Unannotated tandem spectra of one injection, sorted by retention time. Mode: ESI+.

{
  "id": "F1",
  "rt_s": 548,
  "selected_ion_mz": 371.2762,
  "peakList": [[115.9645,9],[130.9656,9],[178.0947,11],[193.1933,8],[231.0738,9],[249.1281,8],[253.0748,8],[266.9166,9],[269.9365,13],[284.8619,10],[289.9774,11],[298.1992,9],[305.9273,9],[307.9974,12],[312.9273,10],[327.0103,9],[331.2186,9],[331.9440,9],[347.1606,9],[349.9587,8],[366.7474,9],[371.2757,100]]
}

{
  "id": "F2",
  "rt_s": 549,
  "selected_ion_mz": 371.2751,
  "peakList": [[149.1279,7],[154.9413,8],[156.0418,8],[179.0670,8],[186.9792,7],[188.9756,8],[208.9119,9],[221.9489,7],[228.9747,7],[231.0669,8],[241.0376,8],[265.9400,7],[279.9782,8],[287.9433,10],[296.2220,8],[304.8054,7],[306.6683,8],[307.9612,8],[351.9659,7],[353.9713,8],[369.6692,8],[371.2740,100]]
}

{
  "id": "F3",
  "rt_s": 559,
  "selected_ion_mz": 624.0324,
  "peakList": [[289.9423,1],[331.9527,2],[351.9592,2],[393.9693,2],[413.9766,2],[415.9720,2],[455.9862,2],[457.9837,1],[475.9925,3],[477.9887,5],[540.0049,12],[541.0071,2],[558.0151,4],[622.0289,100],[624.0322,2]]
}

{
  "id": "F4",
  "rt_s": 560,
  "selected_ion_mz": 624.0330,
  "peakList": [[289.9408,1],[331.9535,1],[333.9485,1],[351.9594,1],[393.9695,3],[413.9754,2],[415.9719,2],[455.9855,3],[475.9927,2],[477.9878,4],[540.0046,11],[541.0071,1],[558.0147,4],[622.0289,100],[624.0344,2]]
}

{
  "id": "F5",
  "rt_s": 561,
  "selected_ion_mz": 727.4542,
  "peakList": [[130.0731,8],[138.0143,7],[184.1052,7],[241.7386,7],[294.1455,7],[299.1886,8],[314.1781,7],[324.1946,8],[335.1225,7],[352.1225,7],[358.1496,7],[377.1631,8],[388.4490,7],[413.9349,7],[430.5046,8],[441.2404,7],[481.2226,10],[503.4415,8],[566.6580,8],[649.4438,9],[710.4583,9],[727.4568,100]]
}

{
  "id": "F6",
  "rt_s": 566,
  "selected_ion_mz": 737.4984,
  "peakList": [[120.0788,5],[129.0256,4],[129.0990,6],[133.0828,4],[140.0746,4],[145.0633,4],[149.0211,3],[152.0697,3],[152.1406,4],[155.1195,4],[158.9680,3],[172.1109,3],[193.0938,5],[209.0897,4],[245.1296,4],[357.2413,4],[358.9927,4],[389.0251,4],[501.2385,4],[572.1411,4],[617.0306,4],[737.4999,100]]
}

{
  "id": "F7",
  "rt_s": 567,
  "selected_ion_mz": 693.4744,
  "peakList": [[162.0251,2],[191.0800,4],[209.0843,2],[211.0087,2],[225.1318,2],[265.1625,2],[297.0606,2],[307.1696,2],[318.1388,2],[347.9906,2],[363.2119,3],[364.1861,2],[475.4449,2],[520.1467,2],[533.3078,2],[540.0033,4],[541.9727,2],[569.8658,2],[625.1100,2],[640.0078,2],[650.0084,2],[693.4750,100]]
}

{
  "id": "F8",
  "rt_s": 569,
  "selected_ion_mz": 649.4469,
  "peakList": [[120.0824,2],[123.0785,2],[124.9978,2],[130.0708,2],[160.0376,2],[172.0770,2],[175.0939,2],[184.0723,12],[186.0846,2],[198.9379,2],[258.1148,2],[260.1178,2],[269.1293,2],[367.1928,2],[375.2426,2],[425.1310,2],[432.2509,2],[436.3727,2],[478.0011,2],[550.8334,2],[568.1257,2],[649.4480,100]]
}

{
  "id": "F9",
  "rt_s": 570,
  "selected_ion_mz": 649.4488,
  "peakList": [[129.0987,2],[130.0686,2],[133.0848,2],[144.0763,2],[184.0719,20],[185.0780,3],[196.9301,2],[198.9688,2],[225.0603,2],[283.0198,3],[295.8663,2],[357.1536,3],[371.1536,2],[375.2510,4],[389.8137,3],[423.2152,2],[433.2477,3],[441.2363,2],[482.1913,2],[497.2436,3],[614.8060,2],[649.4472,100]]
}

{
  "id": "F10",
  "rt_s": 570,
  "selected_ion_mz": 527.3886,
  "peakList": [[104.1079,9],[105.1109,6],[116.0223,6],[125.0007,13],[165.0833,6],[180.1485,5],[184.0727,52],[185.0722,14],[226.9519,6],[228.9867,8],[301.1400,8],[310.1241,5],[341.3014,29],[342.3074,8],[370.6904,6],[402.1983,6],[504.3117,6],[506.3755,6],[524.3758,7],[525.3598,7],[525.3900,7],[527.3893,100]]
}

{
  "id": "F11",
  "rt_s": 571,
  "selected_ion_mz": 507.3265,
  "peakList": [[120.9662,4],[124.9935,4],[145.1257,4],[155.0083,4],[185.9520,4],[187.0052,5],[200.0414,5],[215.8876,4],[244.1242,4],[284.2953,4],[339.2935,5],[367.3480,4],[369.0771,4],[370.3996,4],[372.0732,4],[373.0401,4],[375.2432,4],[389.1821,5],[398.1821,4],[422.2207,5],[491.2469,4],[507.3273,100]]
}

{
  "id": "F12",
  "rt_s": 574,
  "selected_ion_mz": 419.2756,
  "peakList": [[105.9890,5],[138.9224,5],[142.0672,4],[161.9695,4],[164.9862,6],[166.9914,5],[171.0700,6],[177.0696,5],[178.9738,4],[188.9893,4],[196.9747,5],[218.0454,6],[227.8661,4],[227.9501,5],[239.8210,5],[259.1282,5],[262.8951,4],[293.1335,8],[294.1524,5],[312.8289,5],[313.1957,11],[419.2765,100]]
}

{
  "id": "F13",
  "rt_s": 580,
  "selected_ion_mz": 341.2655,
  "peakList": [[106.0913,8],[121.1062,7],[133.1002,8],[139.0015,8],[148.1198,8],[149.1279,7],[157.1039,10],[177.0643,8],[184.8855,7],[203.1316,8],[224.1189,7],[225.0960,7],[226.1350,7],[256.8581,7],[275.8228,9],[301.1396,15],[321.1845,9],[322.2291,9],[323.2254,7],[326.3064,7],[339.2289,10],[341.2645,100]]
}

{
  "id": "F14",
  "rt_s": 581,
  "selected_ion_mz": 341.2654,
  "peakList": [[106.0893,11],[110.1046,10],[116.0758,12],[136.0620,9],[138.1007,8],[143.0022,8],[157.1039,9],[163.0185,11],[165.0602,10],[168.1390,9],[175.0624,10],[202.9985,10],[218.8474,10],[227.1375,8],[240.2697,9],[254.1321,9],[263.8274,9],[274.0924,9],[301.1421,9],[303.1937,9],[323.2326,9],[341.2663,100]]
}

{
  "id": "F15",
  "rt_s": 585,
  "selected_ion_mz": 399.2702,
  "peakList": [[115.9632,56],[117.9600,26],[118.9664,14],[131.9754,13],[133.9704,23],[135.0021,11],[141.0195,14],[159.9662,11],[170.9972,15],[181.0513,13],[185.0097,10],[189.0016,22],[199.0697,10],[229.9284,12],[311.9434,20],[313.9407,12],[329.9510,15],[331.9538,17],[339.2213,11],[341.2660,19],[393.9715,11],[399.2678,100]]
}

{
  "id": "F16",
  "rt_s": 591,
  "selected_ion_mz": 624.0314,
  "peakList": [[289.9427,1],[331.9539,1],[351.9607,1],[393.9696,3],[413.9781,3],[415.9712,2],[455.9841,3],[457.9822,2],[475.9921,3],[477.9887,6],[540.0056,14],[541.0073,1],[558.0157,4],[622.0292,100],[624.0322,3]]
}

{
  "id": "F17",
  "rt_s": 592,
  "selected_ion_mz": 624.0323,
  "peakList": [[289.9425,1],[331.9523,3],[351.9592,1],[393.9696,3],[413.9756,2],[415.9716,2],[455.9864,3],[475.9929,4],[477.9879,6],[540.0046,15],[541.0045,1],[558.0154,5],[622.0291,100],[624.0314,2]]
}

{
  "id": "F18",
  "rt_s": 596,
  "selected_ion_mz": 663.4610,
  "peakList": [[129.1036,7],[147.1199,8],[166.0602,7],[179.1068,9],[184.0730,29],[185.0774,13],[200.1396,7],[213.0521,7],[241.8992,8],[247.0491,8],[298.9616,7],[355.1913,7],[358.7839,8],[390.1903,9],[449.8919,7],[495.9896,7],[530.8135,8],[540.0018,9],[550.1384,8],[622.0250,100],[623.0353,9],[663.4667,28]]
}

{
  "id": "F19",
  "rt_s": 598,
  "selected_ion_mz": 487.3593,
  "peakList": [[184.9908,10],[187.1494,9],[204.9800,10],[233.0186,11],[239.9986,9],[262.9112,9],[270.9356,10],[280.8868,9],[295.0461,12],[301.1998,10],[310.1624,10],[334.0135,9],[337.1779,9],[366.8044,10],[378.9834,10],[393.4048,11],[413.7447,10],[417.2292,10],[426.1397,11],[426.8130,10],[467.3743,11],[487.3593,100]]
}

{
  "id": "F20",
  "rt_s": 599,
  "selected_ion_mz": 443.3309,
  "peakList": [[109.0995,6],[150.0347,8],[156.8896,8],[157.9970,8],[169.0188,8],[180.9524,7],[185.8706,8],[222.9153,8],[223.8927,7],[229.0077,7],[244.8358,7],[247.0523,8],[256.0877,9],[272.9812,7],[278.8109,7],[306.9746,7],[313.2806,13],[340.2179,7],[343.1819,7],[378.7939,7],[383.1781,7],[443.3326,100]]
}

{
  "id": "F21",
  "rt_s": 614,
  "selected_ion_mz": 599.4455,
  "peakList": [[129.0776,7],[142.9381,11],[149.1061,8],[255.0678,7],[260.0474,7],[263.2466,6],[295.0838,7],[301.1364,12],[339.2944,10],[341.3028,12],[390.4497,8],[412.2745,6],[421.9362,6],[427.7048,6],[471.1724,7],[500.6801,6],[502.0198,6],[515.2939,6],[521.2491,7],[553.0658,6],[596.9915,6],[599.4482,100]]
}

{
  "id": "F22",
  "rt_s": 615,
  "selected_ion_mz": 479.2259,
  "peakList": [[100.0857,4],[130.9975,6],[144.9533,4],[160.9758,6],[162.0327,4],[162.9883,8],[164.9847,4],[175.0239,5],[181.0007,4],[189.0381,7],[203.0155,5],[204.0279,5],[239.9679,4],[317.2567,4],[327.1936,5],[341.3018,4],[359.2037,4],[375.2100,7],[377.2161,4],[380.0368,5],[400.2513,4],[479.2269,100]]
}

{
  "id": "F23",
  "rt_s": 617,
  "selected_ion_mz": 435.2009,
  "peakList": [[112.9995,17],[119.9757,7],[130.9959,8],[132.9916,8],[136.0156,7],[141.9843,8],[142.0174,7],[160.9087,7],[167.1096,7],[169.0252,18],[193.9012,6],[200.9109,7],[206.0860,7],[211.0405,8],[224.1189,8],[300.0178,7],[322.8289,7],[352.8654,7],[359.2188,7],[361.8381,7],[402.2859,8],[435.1995,100]]
}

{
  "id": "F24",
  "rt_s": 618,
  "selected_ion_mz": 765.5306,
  "peakList": [[102.0581,10],[130.0618,10],[137.0771,10],[156.0815,9],[184.0739,44],[184.1132,16],[187.1111,11],[193.0192,9],[239.1187,10],[256.1672,9],[285.1729,12],[303.1833,15],[340.9478,10],[356.1398,11],[366.1119,10],[414.2139,12],[421.2748,10],[427.2019,11],[434.8998,10],[551.2253,11],[763.5549,10],[765.5298,100]]
}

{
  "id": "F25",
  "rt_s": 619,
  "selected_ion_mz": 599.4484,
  "peakList": [[98.9831,7],[136.0620,6],[152.0476,7],[176.9637,7],[176.9849,7],[179.0030,10],[264.0896,6],[282.1274,6],[285.1651,9],[295.1247,6],[303.1897,10],[321.2399,7],[327.1827,6],[361.8569,8],[369.2105,10],[369.7760,8],[390.2767,7],[440.9647,7],[457.2877,7],[483.3571,9],[596.3066,7],[599.4475,100]]
}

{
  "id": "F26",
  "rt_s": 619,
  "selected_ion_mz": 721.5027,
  "peakList": [[95.0867,6],[104.1085,5],[136.0789,5],[155.0600,5],[175.1202,5],[183.0736,5],[183.1032,5],[184.0728,7],[213.0869,5],[220.9460,5],[242.9887,5],[285.1437,5],[285.1705,7],[297.1908,5],[298.1065,5],[316.1175,6],[369.2984,5],[385.1707,7],[465.7857,5],[514.2609,5],[581.7616,5],[721.5047,100]]
}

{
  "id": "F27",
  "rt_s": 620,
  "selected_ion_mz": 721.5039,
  "peakList": [[104.0538,4],[111.0724,4],[124.9379,3],[129.1057,5],[137.0818,4],[171.1240,4],[173.0928,6],[186.0712,4],[213.0927,4],[240.1339,3],[303.1883,4],[316.1199,5],[324.9717,3],[372.2610,3],[385.2158,4],[459.2409,4],[485.9302,4],[597.3358,4],[622.0276,4],[653.2914,4],[671.3947,3],[721.5052,100]]
}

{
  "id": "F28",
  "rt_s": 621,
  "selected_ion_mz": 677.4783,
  "peakList": [[76.0694,3],[100.1096,3],[110.0733,4],[184.0728,39],[184.9260,3],[197.0444,4],[301.1378,3],[302.1562,4],[355.7874,3],[358.0631,3],[369.1954,3],[426.2220,3],[427.2033,3],[448.8092,4],[468.2558,4],[489.4684,3],[494.0085,3],[494.3885,3],[505.2628,3],[614.3622,3],[660.8600,3],[677.4800,100]]
}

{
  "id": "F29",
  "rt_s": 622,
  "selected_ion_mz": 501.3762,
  "peakList": [[101.0765,7],[103.0586,8],[186.9872,8],[211.9916,6],[225.0095,7],[250.1331,6],[271.1943,9],[282.1309,6],[301.1309,6],[306.8528,7],[320.8604,7],[326.7659,6],[353.8777,6],[397.1118,6],[397.1934,7],[401.9750,7],[403.1475,7],[403.2633,6],[425.2540,6],[427.2197,7],[434.0423,6],[501.3732,100]]
}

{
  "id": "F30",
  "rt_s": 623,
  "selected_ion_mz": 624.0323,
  "peakList": [[331.9539,2],[351.9608,1],[393.9689,3],[413.9742,2],[415.9711,2],[455.9843,3],[475.9922,3],[477.9888,5],[540.0049,12],[541.0051,1],[558.0144,4],[622.0291,100],[624.0316,2]]
}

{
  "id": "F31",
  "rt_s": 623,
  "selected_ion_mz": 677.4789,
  "peakList": [[104.1085,5],[129.1047,8],[133.0782,4],[168.8847,4],[173.1347,6],[184.0730,17],[189.0330,5],[207.1172,5],[285.1316,4],[312.2244,4],[341.2049,5],[371.1956,5],[376.1600,4],[402.1743,4],[486.0355,4],[529.8340,5],[594.3250,4],[612.3094,4],[613.0623,5],[614.4214,4],[675.4630,5],[677.4757,100]]
}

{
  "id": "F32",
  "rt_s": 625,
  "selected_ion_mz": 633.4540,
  "peakList": [[133.0874,4],[156.1014,4],[162.9056,4],[184.0788,4],[187.0078,4],[201.0377,5],[307.3055,4],[309.2250,4],[321.0669,4],[341.1681,4],[376.9237,4],[394.7504,4],[406.7595,4],[418.3425,4],[420.8018,4],[428.2063,4],[432.2757,4],[441.4699,4],[452.3280,4],[487.2763,4],[495.2524,5],[633.4531,100]]
}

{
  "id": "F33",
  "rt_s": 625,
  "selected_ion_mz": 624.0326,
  "peakList": [[331.9524,2],[351.9583,1],[373.9627,1],[393.9688,3],[413.9755,2],[415.9712,2],[455.9864,3],[475.9932,3],[477.9869,5],[540.0048,12],[541.0065,2],[558.0151,4],[622.0286,100],[624.0306,2]]
}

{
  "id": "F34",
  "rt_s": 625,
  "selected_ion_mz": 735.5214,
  "peakList": [[111.0452,7],[133.0851,7],[165.0755,8],[173.1294,7],[184.0719,47],[185.0737,12],[193.0220,8],[201.0152,7],[231.1181,7],[247.0203,8],[287.1780,8],[321.2388,8],[333.1422,8],[341.1718,7],[408.1960,8],[418.2734,8],[462.7576,9],[503.2675,8],[508.6866,8],[632.9620,7],[684.3491,7],[735.5193,100]]
}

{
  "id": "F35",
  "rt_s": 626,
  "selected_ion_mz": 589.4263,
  "peakList": [[124.9801,2],[134.0661,2],[138.0633,2],[178.0443,2],[191.9437,2],[230.9278,2],[288.9289,2],[297.0743,2],[302.2011,2],[309.1795,2],[317.1786,3],[325.1652,2],[379.2892,2],[384.4359,2],[426.7637,2],[437.3241,2],[494.8658,2],[501.3517,2],[519.7070,2],[558.0111,3],[579.3381,2],[589.4263,100]]
}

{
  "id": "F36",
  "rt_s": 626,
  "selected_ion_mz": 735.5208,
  "peakList": [[75.1102,8],[120.0824,13],[129.0978,7],[158.9594,9],[159.0908,7],[170.0595,7],[170.1476,8],[184.0728,28],[337.1815,7],[385.1809,7],[418.0660,7],[445.0480,7],[483.1779,7],[485.2293,8],[511.9240,8],[547.8051,9],[574.7065,9],[614.2339,8],[703.8138,8],[723.3805,7],[732.4707,7],[735.5231,100]]
}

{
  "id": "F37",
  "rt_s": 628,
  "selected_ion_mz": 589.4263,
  "peakList": [[98.9949,3],[102.0540,3],[150.0663,4],[159.9821,3],[176.9505,3],[177.1092,3],[212.0928,4],[261.9323,3],[304.2688,3],[311.2549,3],[312.2067,3],[331.8952,3],[390.2020,3],[392.9475,3],[427.2080,3],[434.1457,3],[459.6754,4],[476.9716,3],[499.7418,3],[531.5923,3],[559.0229,5],[589.4268,100]]
}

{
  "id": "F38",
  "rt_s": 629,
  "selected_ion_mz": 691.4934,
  "peakList": [[111.0745,5],[117.9594,3],[121.0711,3],[149.0574,4],[157.0988,3],[184.0739,3],[186.1254,3],[224.1129,4],[228.1782,4],[285.1806,4],[348.7808,3],[445.2494,3],[466.2234,3],[492.9221,3],[592.7684,4],[602.0172,4],[630.7185,3],[658.4941,4],[660.6688,4],[686.0192,4],[689.4949,3],[691.4946,100]]
}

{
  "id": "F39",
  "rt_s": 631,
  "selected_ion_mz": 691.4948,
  "peakList": [[129.1020,4],[133.0507,3],[136.0782,3],[165.1317,5],[169.0501,4],[184.0697,6],[201.0208,3],[231.1000,3],[239.2355,3],[256.1355,4],[326.8880,3],[454.9529,3],[465.8587,3],[481.2967,3],[520.0016,3],[540.0137,3],[628.4642,4],[649.9730,3],[658.4701,4],[669.9901,3],[689.4807,3],[691.4944,100]]
}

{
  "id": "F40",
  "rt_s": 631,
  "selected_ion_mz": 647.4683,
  "peakList": [[97.0329,5],[110.0775,5],[136.0584,5],[148.9677,5],[156.9868,4],[184.0712,10],[188.0422,5],[205.0199,5],[239.0972,5],[298.0036,5],[327.2212,5],[345.1745,5],[373.2703,5],[379.1305,5],[403.1115,5],[483.1955,5],[519.8249,5],[527.1835,5],[547.3307,5],[576.6955,5],[622.1813,5],[647.4678,100]]
}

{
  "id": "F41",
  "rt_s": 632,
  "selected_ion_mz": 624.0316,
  "peakList": [[269.9365,1],[289.9419,1],[290.9276,1],[331.9533,2],[351.9598,1],[393.9706,4],[413.9769,2],[415.9720,2],[455.9865,3],[457.9807,1],[475.9933,3],[477.9882,5],[540.0046,13],[541.0073,2],[558.0146,4],[622.0286,100],[624.0326,2]]
}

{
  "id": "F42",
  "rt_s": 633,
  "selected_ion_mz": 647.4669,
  "peakList": [[115.9602,2],[134.0546,2],[185.1612,2],[249.2598,2],[281.8637,2],[294.1284,2],[296.1671,2],[301.8107,2],[352.2529,2],[388.0690,3],[391.7900,2],[399.2416,2],[404.8014,2],[406.0702,2],[418.2286,3],[419.9499,2],[437.5236,2],[443.2342,3],[481.9600,2],[553.0983,2],[644.0196,2],[647.4672,100]]
}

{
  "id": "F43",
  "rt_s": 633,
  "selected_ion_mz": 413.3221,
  "peakList": [[112.9976,3],[123.1160,3],[140.1075,3],[144.0094,3],[154.0444,3],[168.9157,3],[174.0382,3],[174.1168,3],[176.0922,3],[184.8854,3],[209.0900,3],[214.0339,3],[217.0455,3],[240.8832,4],[240.9233,3],[242.0538,3],[283.1233,4],[286.8076,3],[379.4556,4],[383.6996,3],[385.9886,3],[413.3226,100]]
}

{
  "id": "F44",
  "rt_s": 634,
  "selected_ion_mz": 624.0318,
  "peakList": [[289.9417,1],[331.9528,2],[351.9584,1],[353.9542,1],[393.9703,4],[395.9663,1],[413.9756,2],[415.9719,2],[455.9843,3],[475.9910,3],[477.9878,6],[540.0045,14],[541.0069,2],[558.0140,4],[622.0288,100],[624.0316,2]]
}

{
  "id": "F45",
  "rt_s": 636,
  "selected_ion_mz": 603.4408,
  "peakList": [[129.1408,4],[134.9744,3],[141.0502,3],[173.9962,3],[205.9945,3],[225.9348,3],[308.1494,3],[317.2141,3],[323.2218,3],[325.1939,3],[327.1576,3],[346.2463,3],[347.8460,3],[396.3515,3],[424.2462,3],[519.0683,3],[551.2906,3],[564.3181,4],[581.4597,3],[600.9366,3],[601.4288,4],[603.4402,100]]
}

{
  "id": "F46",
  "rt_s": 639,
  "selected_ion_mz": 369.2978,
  "peakList": [[119.1367,7],[122.9771,7],[126.9657,7],[136.0620,7],[142.9808,7],[152.0623,8],[158.9905,7],[175.0072,21],[185.0612,6],[187.9822,7],[189.0138,7],[195.0710,7],[216.0423,7],[230.9580,7],[262.0031,7],[288.9121,7],[305.1454,7],[317.1893,7],[327.1720,7],[327.2187,7],[329.2174,7],[369.2955,100]]
}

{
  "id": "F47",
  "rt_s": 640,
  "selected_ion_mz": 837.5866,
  "peakList": [[92.0545,7],[157.1088,7],[173.1268,7],[184.0708,9],[192.1035,8],[208.0250,7],[221.9103,7],[239.1587,8],[248.1345,8],[266.1539,7],[287.0998,7],[409.2931,8],[409.7517,7],[410.1863,8],[485.2294,7],[569.8090,7],[727.8730,7],[758.2747,7],[772.9984,7],[800.8330,8],[818.7184,9],[837.5869,100]]
}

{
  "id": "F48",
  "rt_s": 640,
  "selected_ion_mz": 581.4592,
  "peakList": [[99.1176,49],[117.0895,100],[119.1020,46],[131.1135,72],[136.0666,44],[137.0608,63],[150.9906,46],[158.1070,50],[169.0191,59],[169.9766,48],[217.0690,54],[350.1967,45],[389.2618,59],[389.2917,61],[396.9176,51],[408.2442,59],[443.6821,48],[448.2913,53],[463.8273,47],[505.2047,47],[519.2676,52],[579.3445,53]]
}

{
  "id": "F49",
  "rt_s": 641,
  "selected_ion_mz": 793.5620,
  "peakList": [[53.0685,4],[110.0721,7],[120.0814,4],[129.1015,7],[157.0943,4],[159.0875,7],[184.0189,4],[184.0704,17],[185.0857,4],[186.0902,4],[287.1074,4],[311.1681,4],[345.1228,4],[428.2228,4],[466.2750,4],[589.2265,4],[647.9476,4],[669.6558,4],[716.4314,4],[730.7719,4],[731.9365,4],[793.5616,100]]
}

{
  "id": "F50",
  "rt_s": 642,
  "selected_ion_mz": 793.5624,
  "peakList": [[102.0581,3],[118.0414,3],[120.0800,6],[129.0685,3],[130.0686,4],[156.1014,3],[158.0795,3],[171.1214,3],[177.0987,3],[184.0728,20],[231.1091,3],[268.1455,4],[342.2301,4],[407.7182,3],[454.1943,4],[457.2283,4],[485.2732,4],[552.1872,3],[605.5504,4],[606.5435,5],[653.8228,4],[793.5636,100]]
}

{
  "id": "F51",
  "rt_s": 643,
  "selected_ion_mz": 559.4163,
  "peakList": [[124.0618,2],[215.8816,2],[231.8985,1],[287.9500,1],[300.7654,2],[302.0388,1],[307.2115,2],[309.9140,2],[321.2415,1],[329.9969,1],[343.2200,1],[343.8279,2],[353.2274,2],[383.0147,2],[384.7088,2],[397.1355,2],[455.7292,1],[464.0928,2],[469.9736,2],[516.9692,1],[525.8062,2],[559.4168,100]]
}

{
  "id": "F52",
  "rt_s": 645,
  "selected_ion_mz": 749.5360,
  "peakList": [[110.0706,2],[129.1043,3],[134.0915,1],[146.0707,2],[169.0993,1],[184.0750,3],[185.0775,1],[201.0914,1],[204.0876,2],[244.0927,2],[255.1422,2],[300.1316,1],[302.1564,2],[313.2676,2],[355.2253,2],[392.1445,2],[395.8573,1],[505.8977,2],[644.0173,2],[696.4090,2],[699.1867,2],[749.5367,100]]
}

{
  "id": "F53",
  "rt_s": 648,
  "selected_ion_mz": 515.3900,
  "peakList": [[118.9806,2],[136.0621,2],[142.9999,2],[149.1182,2],[165.0424,2],[174.9915,2],[195.2044,2],[208.0223,2],[216.9533,2],[217.0256,2],[217.1336,2],[340.7462,2],[351.2280,2],[353.2350,2],[364.8922,2],[368.2299,2],[403.0918,2],[410.1342,2],[457.3492,2],[472.1827,2],[481.3580,2],[515.3902,100]]
}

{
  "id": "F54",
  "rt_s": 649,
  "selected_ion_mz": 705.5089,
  "peakList": [[81.9269,2],[124.0862,2],[129.1024,2],[181.1959,2],[184.0695,4],[187.1194,2],[197.1338,3],[199.0978,2],[219.1181,2],[298.9893,2],[341.2197,2],[366.1463,2],[403.9103,2],[444.1095,2],[485.4398,2],[487.9218,2],[504.3430,2],[519.3902,2],[581.0623,2],[641.6989,2],[688.4584,2],[705.5095,100]]
}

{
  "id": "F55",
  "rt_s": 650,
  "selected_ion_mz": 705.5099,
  "peakList": [[110.0734,1],[142.0364,1],[142.9547,1],[161.8102,1],[177.1107,1],[184.0726,4],[185.0876,1],[190.0127,1],[213.2467,1],[226.1569,1],[258.2427,1],[265.1982,1],[270.1086,1],[341.0949,1],[406.7036,1],[504.1644,1],[529.9395,1],[587.6595,1],[624.4246,1],[631.8676,1],[684.3651,1],[705.5085,100]]
}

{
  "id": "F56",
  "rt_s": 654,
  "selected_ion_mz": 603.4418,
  "peakList": [[117.0913,7],[120.0803,6],[133.0920,6],[157.1039,6],[175.1341,6],[182.1577,6],[216.8700,7],[257.0717,6],[301.1408,18],[313.2031,7],[319.1960,6],[325.2112,16],[325.2650,11],[339.2178,7],[361.1617,6],[389.2471,8],[447.2879,11],[448.2923,8],[471.2415,6],[505.3350,10],[601.4221,12],[603.4418,100]]
}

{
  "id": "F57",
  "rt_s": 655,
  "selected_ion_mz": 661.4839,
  "peakList": [[121.0668,1],[168.0282,1],[184.0701,1],[184.9447,1],[185.0040,1],[212.0321,1],[243.0533,1],[253.0400,2],[273.1718,1],[297.1087,1],[304.8539,2],[330.0981,1],[333.1641,1],[337.1689,2],[339.1599,3],[343.1887,1],[376.3066,1],[402.1105,1],[403.9422,1],[544.0526,1],[568.7419,1],[661.4843,100]]
}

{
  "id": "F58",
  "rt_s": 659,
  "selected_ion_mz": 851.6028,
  "peakList": [[104.0497,2],[110.0733,2],[129.0977,3],[155.9698,2],[175.1334,2],[184.0718,3],[185.0558,2],[199.0192,2],[207.2145,2],[212.0668,2],[242.1869,2],[268.1585,2],[287.1410,2],[293.9580,2],[341.1412,2],[377.2943,2],[379.1344,2],[410.2025,2],[489.7587,2],[565.6884,2],[570.3168,2],[851.6047,100]]
}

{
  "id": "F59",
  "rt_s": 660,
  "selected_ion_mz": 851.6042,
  "peakList": [[58.0773,2],[130.0686,2],[201.1505,2],[244.1228,2],[247.1304,2],[301.1550,2],[307.2114,2],[310.9471,2],[410.1661,2],[422.0749,2],[465.1767,2],[487.2500,2],[517.7241,2],[525.2638,2],[546.3545,2],[547.7958,2],[563.6949,2],[575.8461,2],[589.3228,2],[640.2642,2],[759.3806,2],[851.6022,100]]
}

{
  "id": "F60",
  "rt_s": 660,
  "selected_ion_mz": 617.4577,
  "peakList": [[158.9678,2],[269.9334,2],[291.9322,2],[311.9496,3],[329.9535,2],[331.9531,2],[333.9576,2],[351.0192,2],[354.9442,2],[373.9580,2],[393.9699,6],[411.9797,2],[413.9726,3],[415.9735,5],[455.9875,3],[457.9799,3],[475.9913,4],[477.9889,5],[540.0032,13],[557.1626,2],[558.0116,6],[617.4579,100]]
}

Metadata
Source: Homo sapiens
MS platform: maXis
Study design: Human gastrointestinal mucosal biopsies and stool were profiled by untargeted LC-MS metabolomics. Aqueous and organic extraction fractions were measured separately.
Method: aqueous extract, maXis
Material: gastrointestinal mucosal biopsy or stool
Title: Human dataset
